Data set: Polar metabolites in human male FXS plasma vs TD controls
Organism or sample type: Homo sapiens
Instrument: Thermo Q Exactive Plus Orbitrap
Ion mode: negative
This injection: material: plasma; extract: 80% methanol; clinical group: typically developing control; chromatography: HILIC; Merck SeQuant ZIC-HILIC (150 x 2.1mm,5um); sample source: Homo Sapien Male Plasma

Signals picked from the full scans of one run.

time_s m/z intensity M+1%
512 721.070 3.9e6 24
512 156.022 3.3e6 12
512 166.007 2.8e6 13
512 659.570 2.7e6 16
512 989.107 1.9e6 46
512 73.231 1.7e6 -
512 824.089 1.1e6 73
512 165.009 9.9e5 -
512 697.016 2.4e6 25
512 663.061 2.1e6 20
512 247.093 1.5e6 -
513 291.084 2.5e8 11
513 90.970 2.1e6 -
513 273.073 1.6e6 16
513 486.061 9.3e5 55
513 164.509 8.8e5 -
513 311.020 8.5e5 25
513 329.030 2.3e8 11
513 659.069 5.1e7 23
513 313.053 1.2e7 19
513 333.023 5.3e6 -
513 643.091 4.8e6 34
513 284.033 2.5e6 8
516 104.034 1.3e6 -
516 351.012 1.1e6 -
517 74.023 2.2e6 -
519 134.046 5.5e6 -
520 146.045 1.2e6 -
523 74.023 1.5e6 -
523 174.040 9.7e5 -
526 645.079 1.8e6 23
527 134.046 5.5e6 -
527 166.021 3.9e6 10
527 131.081 1.4e6 -
528 315.042 1.2e8 11
528 352.997 1.8e6 12
529 89.023 2.2e6 -
529 128.034 1.6e6 -
529 96.976 9.7e5 -
529 74.023 8.5e5 -
530 161.045 3.7e6 -
530 317.046 2.4e6 -
534 76.969 6.9e6 -
534 134.046 5.7e6 -
536 96.976 1.0e6 -
536 348.001 1.0e6 -
539 161.045 3.8e6 -
540 76.969 6.8e6 -
540 128.034 1.6e6 -
542 343.995 1.7e7 11
542 166.014 9.0e5 9
542 342.000 1.1e6 -
543 94.979 2.9e7 -
543 260.023 1.5e6 10
543 274.003 1.2e6 12
543 274.105 1.0e6 10
543 325.184 8.9e5 20
544 172.957 5.9e6 -
544 89.023 2.2e6 -
544 311.169 8.8e5 -
546 106.040 6.5e6 6
546 107.035 4.1e6 4
546 132.056 1.8e6 7
546 109.039 1.6e6 6
546 145.051 1.5e6 8
546 121.051 9.8e5 -
547 134.046 5.2e6 -
547 147.029 4.6e6 -
547 296.038 3.3e6 9
547 95.979 1.6e6 -
549 76.969 7.6e6 -
549 129.018 2.5e6 6
550 172.957 9.7e6 -
550 154.946 3.9e6 -
550 128.034 1.5e6 -
552 191.019 2.3e6 -
552 87.007 2.1e6 -
553 94.979 2.8e7 -
553 95.979 1.5e6 -
556 134.046 5.1e6 -
556 161.045 3.2e6 -
557 145.013 6.2e6 6
557 239.016 4.6e6 7
557 101.023 4.4e6 4
559 172.957 1.1e7 -
565 94.979 2.8e7 -
566 131.034 1.0e6 -
568 132.056 1.6e6 -
569 76.969 7.5e6 -
569 232.924 3.7e6 -
569 95.979 1.6e6 -
570 172.957 1.8e7 -
570 154.946 7.1e6 -
570 134.046 5.4e6 -
570 292.892 1.8e6 -
570 173.957 1.7e6 16
570 128.034 1.5e6 -
570 310.902 1.2e6 -
570 174.954 1.2e6 -
572 193.035 1.7e6 -
578 133.013 1.3e7 4
578 115.002 1.7e6 6
579 94.979 2.8e7 -
579 76.969 7.1e6 -
579 161.045 3.5e6 -
579 179.055 3.0e6 7
579 96.976 1.1e6 -
588 94.979 2.6e7 0
589 154.946 6.5e6 -
592 76.969 7.4e6 -
592 261.008 2.8e6 9
592 95.979 1.4e6 -
594 94.979 2.8e7 -
594 343.995 2.4e6 -
594 208.934 1.0e6 -
595 135.029 2.0e6 -
597 315.042 9.5e6 11
598 76.969 6.6e6 -
599 134.046 5.4e6 -
601 76.969 6.6e6 -
601 109.039 1.9e6 5
601 83.024 1.4e6 -
602 94.979 2.6e7 -
604 427.966 9.5e5 -
606 172.957 1.5e7 -
606 132.056 2.2e6 -
608 106.040 7.1e6 -
608 76.969 6.3e6 -
608 118.040 1.1e6 -
609 94.979 2.5e7 -
615 76.969 6.4e6 -
615 131.035 1.3e6 -
619 131.035 1.5e6 -
619 105.045 8.6e5 -
621 161.045 3.2e6 -
621 128.034 1.4e6 -
622 199.969 3.8e6 3
624 94.979 2.5e7 -
624 134.046 5.4e6 -
628 172.957 1.5e7 -
630 107.035 5.9e6 4
630 132.056 2.5e6 8
630 109.039 2.1e6 -
630 145.051 2.1e6 8
630 131.035 1.6e6 -
630 118.040 1.4e6 -
630 121.051 1.3e6 6
630 157.051 1.2e6 -
630 91.029 1.2e6 -
630 122.035 1.1e6 -
630 130.040 1.1e6 -
630 148.051 1.1e6 -
630 134.035 9.8e5 -
630 171.067 9.3e5 -
630 163.062 9.2e5 -
630 120.056 9.0e5 -
630 133.051 8.9e5 -
630 136.051 8.7e5 7
631 76.969 6.0e6 -
634 128.034 1.3e6 -
635 76.969 6.1e6 -
635 154.946 6.0e6 -
638 88.987 1.1e6 -
643 76.969 5.6e6 -
643 96.959 3.8e6 -
643 132.056 1.2e6 -
644 94.979 2.3e7 -
644 88.987 2.1e6 -
644 406.903 1.3e6 20
644 135.944 8.6e5 -
647 252.915 4.6e6 -
650 175.936 9.4e5 -
651 96.959 9.6e7 0
651 174.937 1.6e7 -
651 138.970 2.3e6 -
651 196.923 1.4e6 -
651 176.933 9.4e5 -
653 194.927 1.5e7 -
653 134.046 5.6e6 -
653 161.045 3.3e6 -
654 94.979 2.2e7 -
654 107.035 4.7e6 -
654 111.007 2.5e6 -
654 173.008 2.1e6 -
654 83.024 1.6e6 -
654 129.018 1.6e6 -
654 128.034 1.2e6 -
654 216.909 1.2e6 -
655 96.959 8.5e7 -
659 372.971 1.1e6 14
660 191.019 6.1e7 7
660 111.008 8.7e6 6
660 173.008 5.5e6 7
660 76.969 5.3e6 -
660 129.018 4.0e6 7
660 85.028 2.1e6 4
660 87.007 1.1e6 -
660 128.034 1.1e6 -
661 106.040 8.1e6 -
661 107.035 5.6e6 4
661 134.046 5.3e6 -
661 145.051 2.0e6 8
661 109.039 2.0e6 -
661 131.034 1.3e6 -
661 122.035 1.1e6 -
661 121.051 1.1e6 -
661 91.029 1.1e6 -
661 118.040 1.1e6 -
661 157.051 9.8e5 -
661 148.051 9.5e5 -
661 136.050 9.5e5 -
661 134.035 9.1e5 -
661 130.040 8.7e5 -
661 133.051 8.5e5 -
664 95.979 1.3e6 -
666 94.979 2.5e7 -
666 76.969 6.2e6 -
666 96.976 9.6e5 -
667 132.056 1.4e6 -
671 76.969 6.2e6 -
674 95.979 1.2e6 -
674 133.013 1.1e6 -
676 172.957 1.3e7 -
679 94.979 2.3e7 -
684 76.969 6.2e6 -
687 94.979 2.5e7 -
690 76.969 6.2e6 -
690 131.081 1.4e6 -
697 94.979 2.5e7 0
697 95.979 1.4e6 -
713 94.979 2.5e7 -
719 94.979 2.4e7 -
719 76.969 6.0e6 -
731 76.969 6.0e6 -
736 173.957 1.7e6 -
738 94.979 2.4e7 -
744 128.034 1.2e6 -
745 131.034 9.8e5 6
747 172.957 1.8e7 -
748 94.979 2.4e7 -
751 154.946 7.1e6 -
752 145.097 4.1e6 7
755 94.979 2.4e7 -
755 173.957 1.9e6 -
761 76.969 6.3e6 -
767 94.979 2.4e7 -
767 91.029 8.8e5 -
771 94.979 2.4e7 -
771 76.969 6.0e6 -
778 76.969 6.1e6 -
781 76.969 5.7e6 -
783 94.979 2.4e7 -
783 173.103 2.9e6 7
791 76.969 5.4e6 -
799 194.905 8.6e5 -
800 94.979 2.3e7 -
812 112.936 2.4e6 -
820 94.979 2.3e7 -
820 172.957 1.2e7 -
820 76.969 5.5e6 -
826 76.969 5.7e6 -
826 173.957 1.3e6 -
832 94.979 2.4e7 -
836 254.982 1.6e6 7
844 173.957 1.4e6 -
845 76.969 5.7e6 -
846 94.979 2.4e7 -
848 172.957 1.4e7 -
852 94.979 2.3e7 -
852 76.969 5.4e6 -
864 94.979 2.3e7 -
868 76.969 5.7e6 -
874 94.979 2.3e7 -
875 173.957 1.5e6 -
881 76.969 5.5e6 -
886 94.979 2.2e7 -
891 172.957 1.4e7 -
902 76.969 5.2e6 -
903 94.979 2.2e7 -
906 172.957 1.4e7 -
906 173.957 1.5e6 -
912 94.979 2.2e7 -
915 343.995 2.3e6 -
915 208.934 1.3e6 -
919 76.969 5.1e6 -
920 94.992 9.9e5 -
925 94.979 2.3e7 -
931 76.969 5.2e6 -
933 131.035 9.0e5 7
936 94.992 9.8e5 -
939 94.979 2.1e7 -
944 76.969 4.9e6 -
944 131.034 9.2e5 -
946 94.979 2.1e7 -
951 76.969 5.0e6 -
954 106.040 6.7e6 -
954 131.035 1.1e6 -
959 94.979 2.2e7 -
959 172.957 1.2e7 -
959 76.969 4.9e6 -
961 484.880 9.7e5 25
965 76.969 4.8e6 -
971 76.969 5.0e6 -
974 94.979 2.1e7 -
974 172.957 1.2e7 -
974 131.034 9.8e5 -
978 76.969 4.7e6 -
